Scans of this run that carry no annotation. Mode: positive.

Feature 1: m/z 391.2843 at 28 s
- 149.023,"100"
- 284.066,"23"
- 167.034,"22"
- 279.159,"18"
- 389.771,"15"
- 249.984,"9"
- 373.435,"9"
- 143.868,"8"
- 190.811,"7"
- 257.252,"7"
- 243.759,"7"
- 250.802,"7"
- 380.778,"7"
- 165.970,"7"
- 306.802,"6"
- 257.843,"6"
- 109.063,"6"
- 293.832,"6"

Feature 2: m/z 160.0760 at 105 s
- 124.034,"100"
- 133.039,"28"
- 146.047,"22"
- 147.050,"19"
- 156.055,"18"
- 137.041,"8"
- 115.028,"7"
- 110.036,"7"
- 89.936,"3"
- 132.081,"3"

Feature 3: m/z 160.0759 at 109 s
- 124.034,"100"
- 133.039,"34"
- 146.047,"27"
- 156.055,"23"
- 147.049,"17"
- 110.036,"11"
- 137.041,"9"
- 115.028,"8"
- 143.877,"5"
- 51.899,"5"
- 145.048,"4"
- 136.106,"4"
- 130.926,"4"
- 103.949,"4"
- 77.005,"3"

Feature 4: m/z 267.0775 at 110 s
- 203.079,"100"
- 221.089,"15"
- 204.082,"8"
- 259.078,"4"
- 241.066,"4"
- 261.094,"3"

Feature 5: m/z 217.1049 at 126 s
- 128.951,"100"
- 146.961,"59"
- 171.014,"26"
- 113.964,"18"
- 173.081,"12"
- 131.974,"11"
- 89.937,"10"
- 155.070,"10"
- 175.977,"8"
- 210.126,"7"
- 111.118,"7"
- 192.115,"7"
- 193.988,"7"
- 194.933,"6"
- 77.907,"6"
- 104.089,"6"
- 62.924,"6"
- 80.897,"6"

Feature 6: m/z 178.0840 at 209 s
- 149.041,"100"
- 149.023,"70"
- 158.046,"27"
- 161.051,"22"
- 152.046,"14"
- 89.935,"14"
- 140.036,"14"
- 137.039,"14"
- 163.052,"13"
- 150.091,"11"
- 104.871,"10"
- 151.131,"9"
- 109.904,"9"
- 70.952,"9"
- 89.043,"9"
- 125.903,"9"
- 73.080,"9"
- 158.040,"9"

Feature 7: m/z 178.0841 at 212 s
- 149.041,"100"
- 149.023,"51"
- 158.047,"32"
- 161.051,"17"
- 89.935,"15"
- 150.091,"13"
- 138.091,"9"
- 138.942,"8"
- 100.953,"8"
- 50.070,"8"
- 93.936,"8"
- 99.879,"7"
- 101.971,"7"
- 57.909,"7"
- 164.206,"7"
- 58.003,"7"

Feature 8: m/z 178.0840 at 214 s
- 149.042,"100"
- 149.023,"38"
- 158.047,"15"
- 161.051,"13"
- 140.036,"13"
- 172.057,"12"
- 163.052,"11"
- 89.936,"10"
- 150.092,"10"
- 138.872,"8"
- 150.807,"8"
- 110.050,"8"
- 68.927,"8"
- 84.052,"8"
- 95.033,"7"
- 151.119,"7"
- 68.054,"7"
- 118.095,"7"

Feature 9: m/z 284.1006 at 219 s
- 222.969,"100"
- 160.977,"28"
- 186.992,"23"
- 125.000,"19"
- 257.301,"12"
- 239.081,"10"
- 89.936,"9"
- 257.261,"9"
- 259.960,"8"
- 146.879,"8"
- 65.002,"7"
- 257.152,"7"
- 271.177,"7"
- 148.884,"7"
- 216.924,"7"
- 90.976,"7"
- 210.061,"7"
- 244.127,"6"

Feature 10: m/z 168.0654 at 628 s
- 84.960,"100"
- 143.997,"42"
- 125.986,"35"
- 162.007,"10"
- 102.970,"7"

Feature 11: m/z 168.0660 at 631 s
- 84.960,"100"
- 143.997,"41"
- 125.986,"33"
- 162.008,"9"
- 102.970,"7"

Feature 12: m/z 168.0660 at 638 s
- 84.960,"100"
- 143.997,"47"
- 125.986,"35"
- 162.007,"9"
- 102.970,"7"

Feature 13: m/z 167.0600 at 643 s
- 84.960,"100"
- 143.997,"50"
- 125.986,"40"
- 120.081,"11"
- 162.007,"9"
- 102.970,"7"

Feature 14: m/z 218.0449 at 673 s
- 172.039,"100"
- 128.951,"48"
- 146.962,"26"
- 218.044,"10"
- 113.964,"9"
- 194.047,"8"
- 89.933,"7"
- 138.962,"7"
- 190.122,"6"
- 160.152,"6"
- 111.101,"5"
- 50.958,"5"
- 102.974,"5"
- 68.028,"5"
- 55.036,"5"
- 80.879,"5"
- 126.131,"5"
- 61.036,"5"

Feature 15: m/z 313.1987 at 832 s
- 271.151,"100"
- 200.164,"31"
- 272.155,"11"
- 277.216,"7"
- 284.066,"4"
- 307.042,"3"

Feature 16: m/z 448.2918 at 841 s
- 136.062,"100"
- 277.216,"25"
- 295.227,"21"
- 284.065,"15"
- 389.822,"8"
- 389.766,"5"
- 257.268,"5"
- 418.671,"5"
- 112.127,"5"
- 257.283,"4"
- 230.133,"4"
- 167.906,"4"
- 264.094,"4"
- 443.910,"4"
- 373.444,"4"
- 302.083,"3"
- 257.193,"3"
- 143.126,"3"

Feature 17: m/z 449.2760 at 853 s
- 295.226,"100"
- 137.046,"79"
- 277.216,"24"
- 284.066,"19"
- 296.229,"14"
- 389.830,"14"
- 257.243,"9"
- 418.693,"9"
- 335.187,"8"
- 225.149,"8"
- 257.180,"6"
- 264.190,"6"
- 113.131,"6"
- 137.126,"6"
- 231.295,"6"
- 346.375,"5"
- 389.891,"5"
- 331.885,"5"

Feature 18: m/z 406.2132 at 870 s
- 275.138,"100"
- 307.144,"18"
- 290.117,"13"
- 213.138,"13"
- 276.142,"11"
- 284.065,"9"
- 174.128,"9"
- 389.825,"7"
- 296.118,"5"
- 241.134,"3"
- 308.147,"3"

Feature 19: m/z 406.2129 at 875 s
- 275.138,"100"
- 307.143,"40"
- 290.117,"33"
- 174.127,"25"
- 284.066,"10"
- 213.138,"8"
- 291.120,"8"
- 389.837,"7"
- 276.142,"7"
- 360.206,"7"
- 308.149,"7"
- 389.784,"6"
- 257.243,"5"
- 380.085,"4"
- 241.132,"3"
- 166.077,"3"
- 373.449,"3"
- 166.031,"3"

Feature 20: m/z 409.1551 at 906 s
- 272.106,"100"
- 273.109,"16"
- 284.064,"11"
- 257.083,"9"
- 274.085,"9"
- 248.106,"8"
- 389.801,"7"
- 244.112,"6"
- 373.134,"6"
- 363.148,"6"
- 292.096,"6"
- 257.247,"5"
- 355.138,"4"
- 257.280,"4"
- 110.088,"3"
- 234.875,"3"
- 116.994,"3"

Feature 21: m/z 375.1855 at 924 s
- 232.112,"100"
- 144.081,"33"
- 233.115,"15"
- 284.065,"5"

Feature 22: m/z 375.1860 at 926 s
- 232.112,"100"
- 144.081,"30"
- 233.115,"17"
- 284.065,"5"
- 145.084,"3"

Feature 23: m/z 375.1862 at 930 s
- 232.111,"100"
- 144.081,"40"
- 330.123,"19"
- 233.115,"18"
- 284.066,"16"
- 257.254,"6"
- 238.910,"5"
- 335.170,"5"
- 211.905,"5"
- 288.785,"5"
- 143.993,"5"
- 185.027,"5"
- 186.133,"4"
- 299.106,"4"
- 281.208,"4"
- 257.108,"4"
- 211.118,"4"
- 262.984,"4"

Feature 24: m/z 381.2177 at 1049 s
- 268.133,"100"
- 188.143,"37"
- 353.217,"14"
- 269.136,"9"
- 284.066,"7"
- 222.128,"4"
- 189.146,"3"

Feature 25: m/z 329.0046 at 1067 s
- 252.997,"100"
- 251.000,"51"
- 174.992,"48"
- 98.984,"41"
- 176.989,"21"
- 252.003,"8"
- 284.066,"7"

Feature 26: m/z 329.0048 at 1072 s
- 252.997,"100"
- 251.000,"54"
- 174.992,"49"
- 98.984,"39"
- 176.989,"19"
- 252.004,"11"
- 284.066,"11"
- 89.933,"5"
- 209.786,"3"

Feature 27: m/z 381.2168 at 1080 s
- 268.133,"100"
- 188.143,"41"
- 269.136,"8"
- 189.147,"6"
- 222.128,"4"
- 284.066,"4"
- 335.210,"4"

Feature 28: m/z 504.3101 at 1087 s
- 344.200,"100"
- 332.200,"31"
- 504.310,"29"
- 330.185,"20"
- 345.203,"20"
- 360.195,"16"
- 432.215,"16"
- 284.066,"15"
- 468.289,"14"
- 196.112,"12"
- 258.092,"10"
- 354.222,"10"
- 361.203,"9"
- 258.127,"9"
- 486.301,"9"
- 389.774,"9"
- 414.207,"9"
- 343.193,"8"

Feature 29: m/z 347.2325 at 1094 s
- 234.149,"100"
- 188.143,"16"
- 235.152,"10"
- 284.066,"7"
- 257.229,"3"

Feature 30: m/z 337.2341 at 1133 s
- 261.154,"100"
- 243.144,"49"
- 284.066,"25"
- 279.231,"16"
- 257.272,"13"
- 89.935,"11"
- 153.089,"11"
- 257.313,"9"
- 262.157,"9"
- 257.293,"9"
- 337.233,"8"
- 165.983,"8"
- 257.253,"8"
- 239.146,"7"
- 216.852,"7"
- 173.022,"7"
- 173.887,"7"
- 335.182,"7"

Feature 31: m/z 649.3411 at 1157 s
- 487.286,"100"
- 488.290,"22"
- 284.065,"6"
- 389.854,"6"
- 557.290,"3"
- 646.089,"3"
- 490.778,"3"

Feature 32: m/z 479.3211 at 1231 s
- 443.300,"100"
- 387.274,"40"
- 369.263,"25"
- 317.268,"5"
- 145.050,"5"
- 299.258,"4"

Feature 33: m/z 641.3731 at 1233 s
- 443.300,"100"
- 387.274,"82"
- 461.311,"59"
- 369.264,"46"
- 479.321,"22"
- 605.351,"19"
- 284.065,"11"
- 389.822,"6"
- 448.670,"4"
- 262.143,"4"
- 531.316,"4"
- 351.250,"4"
- 299.256,"4"
- 208.834,"4"
- 317.267,"4"
- 418.205,"4"
- 389.804,"3"
- 310.063,"3"

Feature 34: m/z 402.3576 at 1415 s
- 283.263,"100"
- 284.266,"19"
- 284.065,"4"

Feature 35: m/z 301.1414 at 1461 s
- 297.064,"100"
- 284.065,"22"
- 257.283,"13"
- 257.251,"10"
- 125.901,"9"
- 257.293,"9"
- 89.933,"9"
- 171.965,"7"
- 143.864,"7"
- 283.231,"7"
- 134.909,"7"
- 118.959,"7"
- 185.795,"6"
- 284.189,"6"
- 214.163,"6"
- 80.992,"6"
- 159.075,"6"
- 207.070,"6"

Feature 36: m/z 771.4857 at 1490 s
- 685.375,"100"
- 686.379,"32"
- 284.065,"17"
- 507.277,"17"
- 645.343,"13"
- 646.164,"12"
- 389.793,"10"
- 257.275,"9"
- 419.225,"9"
- 551.302,"9"
- 523.272,"8"
- 448.726,"8"
- 287.146,"7"
- 362.690,"7"
- 373.460,"7"
- 699.402,"7"
- 329.283,"7"
- 280.257,"6"

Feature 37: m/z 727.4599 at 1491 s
- 641.348,"100"
- 642.352,"30"
- 284.066,"15"
- 463.251,"13"
- 389.774,"11"
- 646.173,"10"
- 601.320,"10"
- 479.246,"9"
- 655.364,"8"
- 418.667,"6"
- 287.147,"5"
- 329.677,"5"
- 448.730,"5"
- 335.167,"5"
- 537.758,"5"
- 507.273,"5"
- 375.197,"4"
- 283.270,"4"

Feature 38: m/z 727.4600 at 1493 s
- 641.349,"100"
- 642.353,"33"
- 601.317,"12"
- 284.066,"11"
- 463.250,"11"
- 389.806,"9"
- 646.195,"7"
- 375.198,"7"
- 479.245,"7"
- 655.365,"6"
- 472.663,"5"
- 418.690,"5"
- 329.689,"4"
- 287.148,"4"
- 257.298,"4"
- 263.070,"4"
- 518.611,"4"
- 250.176,"4"

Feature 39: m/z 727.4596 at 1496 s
- 641.348,"100"
- 642.352,"35"
- 463.250,"22"
- 601.316,"15"
- 284.065,"12"
- 479.244,"9"
- 646.146,"8"
- 389.800,"8"
- 375.199,"7"
- 655.360,"6"
- 507.282,"6"
- 472.667,"6"
- 448.711,"5"
- 602.323,"5"
- 271.150,"5"
- 250.004,"4"
- 315.177,"4"
- 448.691,"4"

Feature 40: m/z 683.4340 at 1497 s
- 597.323,"100"
- 598.326,"30"
- 419.224,"13"
- 284.066,"11"
- 557.292,"10"
- 389.808,"8"
- 435.218,"7"
- 646.154,"7"
- 331.171,"6"
- 611.339,"6"
- 250.008,"6"
- 418.700,"5"
- 472.672,"4"
- 448.719,"4"
- 257.317,"4"
- 335.191,"4"
- 329.672,"4"
- 463.250,"4"

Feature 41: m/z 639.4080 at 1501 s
- 553.297,"100"
- 554.300,"28"
- 284.065,"14"
- 375.198,"12"
- 513.267,"10"
- 257.300,"8"
- 389.835,"7"
- 567.312,"7"
- 329.666,"7"
- 391.191,"6"
- 472.678,"6"
- 250.011,"5"
- 418.702,"5"
- 463.881,"5"
- 287.147,"5"
- 389.772,"5"
- 196.203,"4"
- 493.696,"4"

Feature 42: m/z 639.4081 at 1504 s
- 553.296,"100"
- 554.300,"29"
- 513.265,"13"
- 284.066,"11"
- 375.198,"10"
- 389.798,"7"
- 287.146,"6"
- 271.150,"6"
- 448.714,"4"
- 418.693,"4"
- 243.119,"4"
- 514.264,"4"
- 257.284,"3"
- 586.306,"3"
- 415.747,"3"
- 357.822,"3"

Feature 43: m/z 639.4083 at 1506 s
- 553.297,"100"
- 554.301,"26"
- 513.266,"14"
- 375.197,"14"
- 284.066,"9"
- 514.270,"7"
- 287.147,"7"
- 389.791,"6"
- 567.314,"5"
- 257.289,"5"
- 472.670,"4"
- 271.152,"4"
- 257.302,"4"
- 448.701,"4"
- 243.120,"3"
- 329.659,"3"
- 420.152,"3"
- 284.042,"3"

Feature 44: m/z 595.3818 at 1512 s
- 509.270,"100"
- 510.275,"26"
- 469.240,"25"
- 331.172,"11"
- 284.066,"9"
- 243.120,"9"
- 257.230,"6"
- 389.788,"6"
- 448.724,"5"
- 271.151,"5"
- 470.244,"5"
- 472.674,"5"
- 257.265,"4"
- 250.011,"3"
- 537.793,"3"
- 200.785,"3"
- 381.697,"3"
- 227.135,"3"

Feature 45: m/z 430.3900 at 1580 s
- 311.294,"100"
- 312.298,"19"
- 284.066,"10"
- 226.952,"7"
- 389.773,"7"
- 362.926,"6"
- 257.243,"5"
- 373.422,"5"
- 257.203,"4"
- 347.078,"3"
- 324.814,"3"
- 335.148,"3"

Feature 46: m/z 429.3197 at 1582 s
- 311.294,"100"
- 284.066,"22"
- 392.258,"16"
- 389.775,"11"
- 418.690,"10"
- 257.226,"7"
- 327.091,"6"
- 353.041,"6"
- 257.107,"6"
- 214.160,"6"
- 315.111,"6"
- 389.756,"6"
- 408.242,"6"
- 109.983,"6"
- 393.264,"5"
- 334.269,"5"
- 106.942,"5"
- 144.924,"5"

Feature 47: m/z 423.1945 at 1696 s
- 279.174,"100"
- 133.065,"41"
- 301.156,"25"
- 280.177,"22"
- 284.066,"19"
- 389.805,"14"
- 335.214,"8"
- 418.726,"7"
- 169.070,"6"
- 420.073,"6"
- 225.097,"6"
- 350.397,"6"
- 126.154,"5"
- 161.898,"5"
- 137.993,"5"
- 336.110,"5"
- 231.081,"5"
- 137.978,"5"

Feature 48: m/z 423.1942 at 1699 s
- 279.174,"100"
- 133.065,"44"
- 301.156,"23"
- 280.177,"18"
- 284.066,"11"
- 389.801,"6"
- 319.166,"5"
- 389.781,"5"
- 239.148,"4"
- 389.745,"4"
- 418.698,"3"
- 399.044,"3"
- 287.690,"3"
- 374.210,"3"
- 165.984,"3"
- 257.224,"3"

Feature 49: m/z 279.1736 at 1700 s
- 133.065,"100"
- 89.937,"10"
- 257.263,"9"
- 125.924,"9"
- 143.892,"8"
- 257.126,"7"
- 214.094,"7"
- 111.123,"7"
- 184.203,"6"
- 106.028,"6"
- 112.891,"6"
- 166.026,"6"
- 260.803,"6"
- 123.070,"6"
- 160.899,"6"
- 222.990,"5"
- 106.013,"5"
- 147.131,"5"

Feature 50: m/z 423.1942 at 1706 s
- 279.174,"100"
- 133.065,"53"
- 280.178,"23"
- 365.193,"21"
- 301.156,"20"
- 284.066,"20"
- 389.815,"10"
- 288.920,"8"
- 389.794,"8"
- 319.167,"7"
- 257.323,"7"
- 352.847,"6"
- 400.331,"5"
- 260.213,"5"
- 134.029,"5"

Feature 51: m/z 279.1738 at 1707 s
- 133.065,"100"
- 89.937,"8"
- 226.028,"8"
- 204.955,"7"
- 155.880,"7"
- 108.091,"6"
- 157.861,"6"
- 69.987,"6"
- 275.098,"6"
- 66.902,"6"
- 107.921,"5"
- 193.192,"5"

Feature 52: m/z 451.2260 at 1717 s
- 303.135,"100"
- 304.139,"16"
- 284.065,"10"
- 389.802,"9"
- 418.723,"4"
- 257.233,"3"
- 257.276,"3"
- 125.922,"3"
- 421.286,"3"
- 299.351,"3"

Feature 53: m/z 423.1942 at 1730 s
- 301.156,"100"
- 279.174,"33"
- 302.160,"15"
- 284.066,"12"
- 280.179,"7"
- 319.167,"7"
- 389.834,"5"
- 389.784,"4"
- 257.195,"4"
- 389.811,"3"
- 261.799,"3"

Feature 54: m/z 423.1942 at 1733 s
- 301.156,"100"
- 279.174,"33"
- 302.160,"14"
- 319.167,"10"
- 280.178,"6"
- 389.813,"5"
- 284.066,"4"
- 373.459,"4"

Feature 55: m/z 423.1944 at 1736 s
- 301.156,"100"
- 279.174,"34"
- 302.160,"14"
- 319.167,"11"
- 284.067,"8"
- 389.796,"6"
- 280.177,"4"
- 418.676,"3"

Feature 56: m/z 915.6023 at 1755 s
- 753.546,"100"
- 754.549,"42"
- 284.066,"24"
- 389.809,"17"
- 645.951,"14"
- 472.689,"10"
- 257.317,"8"
- 476.409,"8"
- 571.125,"8"
- 257.299,"8"
- 418.715,"7"
- 809.449,"7"
- 537.812,"7"
- 839.396,"7"
- 335.202,"7"
- 746.645,"7"
- 772.028,"6"
- 911.018,"6"

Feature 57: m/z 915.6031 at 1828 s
- 753.548,"100"
- 754.552,"45"
- 284.066,"13"
- 389.786,"11"
- 646.061,"10"
- 809.464,"8"
- 448.655,"6"
- 418.676,"5"
- 830.376,"5"
- 715.958,"5"
- 657.501,"5"
- 257.283,"4"
- 779.818,"4"
- 537.770,"4"
- 404.426,"4"
- 806.786,"4"
- 249.995,"4"
- 584.002,"4"

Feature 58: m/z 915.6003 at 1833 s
- 753.549,"100"
- 754.552,"39"
- 284.067,"13"
- 389.774,"9"
- 389.796,"8"
- 646.119,"8"
- 389.824,"7"
- 586.129,"6"
- 468.685,"5"
- 504.173,"5"
- 257.282,"5"
- 633.502,"5"
- 329.655,"5"
- 809.460,"5"
- 448.697,"5"
- 480.338,"4"
- 625.033,"4"
- 335.173,"4"

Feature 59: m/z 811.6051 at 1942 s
- 639.498,"100"
- 529.351,"77"
- 515.373,"44"
- 640.501,"38"
- 284.066,"23"
- 319.226,"22"
- 530.356,"18"
- 646.018,"15"
- 389.791,"12"
- 527.371,"8"
- 516.376,"8"
- 586.126,"7"
- 581.113,"7"
- 320.720,"6"
- 219.189,"6"
- 406.934,"6"
- 365.774,"5"
- 256.175,"5"

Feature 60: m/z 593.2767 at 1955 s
- 533.255,"100"
- 284.067,"23"
- 534.259,"22"
- 389.787,"13"
- 418.695,"7"
- 472.666,"7"
- 519.242,"6"
- 460.230,"6"
- 573.150,"6"
- 257.221,"6"
- 408.109,"6"
- 257.320,"6"
- 522.366,"6"
- 545.476,"5"
- 370.274,"5"
- 389.745,"5"
- 324.004,"5"
- 461.230,"5"

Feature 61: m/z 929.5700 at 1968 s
- 651.282,"100"
- 767.565,"29"
- 591.262,"20"
- 768.569,"12"
- 609.272,"7"
- 652.286,"7"

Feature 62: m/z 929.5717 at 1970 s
- 651.282,"100"
- 767.565,"29"
- 591.261,"20"
- 768.569,"12"
- 609.271,"8"
- 652.286,"5"

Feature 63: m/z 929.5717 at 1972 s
- 651.282,"100"
- 652.285,"32"
- 767.565,"24"
- 591.261,"21"
- 768.569,"11"
- 609.271,"7"
- 592.265,"6"

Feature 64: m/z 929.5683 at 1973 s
- 651.282,"100"
- 767.565,"26"
- 591.261,"19"
- 768.569,"11"
- 609.272,"7"
- 652.287,"4"

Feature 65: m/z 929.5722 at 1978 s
- 651.282,"100"
- 652.286,"32"
- 767.565,"21"
- 591.262,"20"
- 768.569,"10"
- 609.272,"6"
- 592.265,"6"

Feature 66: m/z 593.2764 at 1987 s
- 533.255,"100"
- 534.259,"28"
- 284.066,"21"
- 389.762,"12"
- 468.485,"10"
- 389.789,"9"
- 448.661,"9"
- 537.753,"9"
- 373.443,"8"
- 418.672,"7"
- 585.868,"7"
- 371.144,"7"
- 257.227,"6"
- 445.396,"6"
- 400.041,"6"
- 306.058,"6"
- 449.073,"6"
- 560.628,"6"

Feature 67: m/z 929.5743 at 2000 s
- 651.282,"100"
- 591.261,"19"
- 767.565,"14"
- 609.272,"7"
- 768.568,"6"
- 652.286,"5"

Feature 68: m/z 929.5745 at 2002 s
- 651.282,"100"
- 591.261,"20"
- 767.565,"14"
- 609.272,"8"
- 768.568,"5"
- 652.286,"4"

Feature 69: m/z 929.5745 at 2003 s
- 651.282,"100"
- 652.285,"29"
- 591.261,"20"
- 767.565,"10"
- 609.272,"7"
- 592.265,"7"
- 768.569,"4"

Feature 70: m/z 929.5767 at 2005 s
- 651.282,"100"
- 591.261,"20"
- 767.565,"10"
- 609.272,"7"
- 652.287,"4"
- 768.569,"4"

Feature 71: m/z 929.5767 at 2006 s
- 651.282,"100"
- 652.285,"31"
- 591.261,"21"
- 767.565,"8"
- 609.271,"7"
- 592.265,"6"
- 768.568,"4"

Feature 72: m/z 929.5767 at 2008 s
- 651.282,"100"
- 652.285,"31"
- 591.261,"19"
- 767.565,"8"
- 609.271,"8"
- 592.264,"5"
- 768.568,"3"

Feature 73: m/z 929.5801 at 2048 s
- 651.282,"100"
- 652.285,"32"
- 591.262,"21"
- 609.272,"7"
- 592.265,"7"

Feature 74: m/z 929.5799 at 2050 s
- 651.282,"100"
- 652.285,"31"
- 591.261,"21"
- 609.272,"7"
- 592.265,"7"

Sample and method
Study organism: Actinobacteria
Dataset: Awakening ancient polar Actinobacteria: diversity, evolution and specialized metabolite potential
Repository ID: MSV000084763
